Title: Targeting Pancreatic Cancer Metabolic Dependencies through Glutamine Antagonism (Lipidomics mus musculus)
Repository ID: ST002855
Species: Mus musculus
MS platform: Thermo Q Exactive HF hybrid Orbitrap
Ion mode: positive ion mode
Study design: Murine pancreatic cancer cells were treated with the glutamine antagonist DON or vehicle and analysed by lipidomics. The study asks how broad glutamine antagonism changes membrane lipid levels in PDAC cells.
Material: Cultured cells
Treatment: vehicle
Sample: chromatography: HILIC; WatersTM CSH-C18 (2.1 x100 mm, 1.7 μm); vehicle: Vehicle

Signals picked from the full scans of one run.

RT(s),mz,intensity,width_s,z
1036,816.7081,4.6e4,16,1
1036,857.7350,3.4e4,17,1
1036,1649.4286,2.8e4,7,1
1036,1648.4277,1.4e4,8,-
1036,1689.4553,1.4e4,5,1
1036,918.7539,1.3e4,8,-
1037,1028.2938,8.9e4,5,-
1037,750.6979,6.1e4,8,1
1037,755.6531,2.5e4,7,1
1037,791.7244,1.7e4,7,-
1038,804.7078,2.0e4,16,-
1040,868.7392,6.9e4,9,1
1040,842.7235,6.2e4,8,1
1040,883.7503,4.9e4,8,1
1040,909.7659,4.3e4,11,1
1040,1142.3681,4.0e4,5,1
1040,1590.4590,2.3e4,5,-
1041,724.6817,3.2e4,5,-
1041,355.2639,1.5e4,63,-
1041,698.6660,1.5e4,5,-
1041,682.6706,1.4e4,5,-
1041,406.2799,1.4e4,89,-
1041,873.6940,1.3e4,8,-
1042,921.7443,1.9e5,5,1
1042,880.7179,1.6e5,5,1
1042,665.6446,3.2e4,7,-
1042,687.6262,2.2e4,7,-
1042,723.6976,2.0e4,5,-
1044,781.7030,6.3e4,8,1
1044,783.6148,5.3e4,75,-
1044,1723.4469,2.7e4,7,1
1044,1763.4716,1.5e4,5,1
1044,393.8392,1.5e4,69,-
1045,807.7186,1.9e5,5,1
1045,1064.3028,9.1e4,5,2
1045,740.6766,8.9e4,7,1
1045,797.6631,8.3e4,7,1
1045,862.7858,5.3e4,7,1
1045,771.6472,4.2e4,5,1
1045,876.8018,3.9e4,7,1
1045,836.7700,2.9e4,5,-
1045,850.7862,1.8e4,7,-
1046,823.6787,6.4e4,11,1
1046,888.8014,4.3e4,9,1
1046,902.8175,2.8e4,15,1
1046,830.7235,1.4e4,13,-
1048,912.6659,1.5e4,77,-
1048,856.7390,1.3e4,6,-
1050,844.7391,1.8e5,16,1
1050,778.6594,1.2e5,62,1
1050,885.7660,1.1e5,14,1
1050,849.6947,2.6e4,14,-
1050,843.5829,1.6e4,130,-
1052,961.7972,1.5e5,7,1
1052,935.7813,1.4e5,5,1
1052,1100.8117,6.5e4,5,2
1052,910.6627,4.9e4,76,1
1052,925.7254,3.9e4,5,-
1052,784.6174,3.0e4,68,-
1052,899.7106,2.9e4,5,-
1052,1797.4647,2.8e4,7,1
1052,521.1183,1.8e4,44,-
1052,914.8173,1.5e4,13,1
1052,928.8328,1.5e4,12,-
1054,946.7858,3.6e4,8,1
1054,754.6924,2.9e4,9,1
1054,752.7497,2.1e4,5,-
1054,708.7235,1.9e4,7,-
1056,806.7236,1.2e5,9,1
1056,780.7078,7.7e4,8,1
1056,987.8136,2.4e4,8,-
1056,724.6818,1.7e4,5,-
1056,811.6786,1.5e4,7,-
1057,832.7394,8.5e4,11,-
1058,1137.8223,5.9e4,5,2
1058,1140.8198,3.6e4,5,-
1058,750.6973,2.1e4,11,1
1058,791.7243,1.4e4,9,-
1060,901.7256,3.2e4,9,1
1060,741.6544,2.2e4,7,1
1060,700.6275,2.1e4,7,-
1060,1912.5117,1.4e4,7,1
1061,937.7972,1.4e5,7,1
1061,911.7816,1.3e5,11,1
1061,852.7441,7.0e4,5,1
1061,893.7709,3.9e4,5,-
1061,858.7546,3.8e4,15,-
1061,875.7098,3.5e4,12,1
1061,826.7288,3.3e4,4,-
1061,581.3435,1.5e4,135,-
1061,1871.4847,1.4e4,7,1
1061,817.7402,1.4e4,13,-
1061,954.8495,1.3e4,7,-
1062,1494.4693,8.1e4,5,1
1062,878.7597,2.5e4,9,1
1062,908.7705,2.1e4,5,-
1062,934.7864,2.0e4,7,-
1062,965.8186,1.4e4,5,-
1064,1176.3298,1.2e5,4,-
1064,501.4084,2.5e4,105,1
1064,919.7865,2.1e4,9,1
1064,405.3474,1.6e4,193,-
1065,904.8329,1.9e5,7,1
1065,799.6789,1.3e5,5,1
1065,864.8011,1.3e5,7,1
1065,878.8175,8.8e4,7,1
1065,876.8029,3.6e4,8,-
1065,549.4881,3.0e4,5,-
1065,867.6838,2.4e4,5,-
1065,799.5106,1.9e4,153,-
1066,916.8325,1.6e5,8,1
1066,930.8484,1.4e5,8,1
1066,809.7345,1.4e5,7,1
1066,902.8175,3.3e4,7,-
1066,852.8013,2.8e4,5,-
1066,575.5034,2.7e4,5,-
1066,841.6686,2.3e4,5,-
1066,776.7130,1.6e4,16,-
1068,884.7702,2.7e4,9,-
1068,1946.5021,1.9e4,8,1
1068,576.9755,1.7e4,215,-
1068,502.3739,1.5e4,127,-
1068,372.1001,1.4e4,180,-
1068,478.8168,1.3e4,57,-
1069,1212.8392,1.1e5,4,2
1069,942.8482,4.0e4,9,1
1069,956.8641,3.6e4,11,1
1069,924.8397,1.9e4,5,-
1069,808.6520,1.8e4,46,-
1070,877.7254,6.8e4,9,1
1070,828.7441,5.0e4,9,1
1070,882.8117,3.8e4,5,-
1070,908.8275,3.4e4,7,-
1070,869.7710,2.8e4,9,1
1070,910.7860,2.4e4,5,-
1070,802.7286,2.3e4,9,-
1070,843.7553,1.9e4,9,-
1070,949.8532,1.6e4,5,1
1070,366.2637,1.5e4,150,-
1072,989.8281,1.6e5,7,1
1072,963.8119,1.5e5,5,1
1072,939.8126,1.2e5,15,1
1072,1568.4881,8.7e4,5,1
1072,909.8251,6.1e4,5,-
1072,903.7411,3.7e4,13,-
1072,927.7410,3.6e4,4,-
1072,954.7603,2.9e4,5,-
1072,968.8639,1.6e4,12,1
1072,590.4265,1.4e4,136,-
1072,555.8897,1.3e4,8,-
1073,593.9424,1.4e4,33,-
1073,549.4710,1.3e4,44,-
1074,1249.8496,9.5e4,4,-
1074,782.7235,9.3e4,9,1
1074,865.7260,3.3e4,7,-
1074,982.8799,1.3e4,12,-
1076,808.7393,1.8e5,8,-
1076,778.7287,1.3e5,11,1
1076,819.7553,9.6e4,8,1
1076,752.7132,9.2e4,5,1
1076,902.7998,7.8e4,8,1
1076,793.7398,5.3e4,5,1
1076,839.7103,3.4e4,8,1
1076,507.4773,2.5e4,8,-
1076,848.8065,2.1e4,8,-
1076,813.6945,1.9e4,7,-
1076,930.7911,1.8e4,8,-
1076,783.6839,1.8e4,7,-
1076,533.4930,1.7e4,11,-
1076,862.8218,1.7e4,7,-
1077,809.7000,1.3e4,7,-
1078,950.8174,1.1e5,7,1
1078,804.7441,8.3e4,17,1
1078,886.7860,6.9e4,11,-
1078,991.8440,5.2e4,5,1
1078,845.7707,5.2e4,15,1
1080,965.8281,1.3e5,7,1
1080,906.7909,1.3e5,9,1
1080,1643.5075,1.3e5,4,1
1080,1286.8587,1.0e5,4,1
1080,947.8174,8.4e4,7,1
1080,929.7566,3.8e4,7,-
1080,434.3112,2.6e4,171,-
1080,904.7452,2.2e4,12,-
1080,911.7464,1.6e4,5,-
1080,983.8832,1.4e4,11,-
1080,815.5857,1.3e4,69,-
1081,921.8016,1.8e5,7,1
1081,714.6185,1.4e5,5,1
1081,854.7595,1.1e5,5,1
1081,895.7863,7.6e4,5,1
1081,529.4399,2.6e4,107,-
1081,964.8692,2.2e4,5,-
1082,479.3925,3.7e4,128,-
1082,449.3299,2.9e4,96,-
1082,973.8326,2.4e4,12,-
1082,1024.7489,2.0e4,68,-
1084,892.8320,1.8e5,6,1
1084,906.8482,1.5e5,6,1
1084,384.2225,9.7e4,347,-
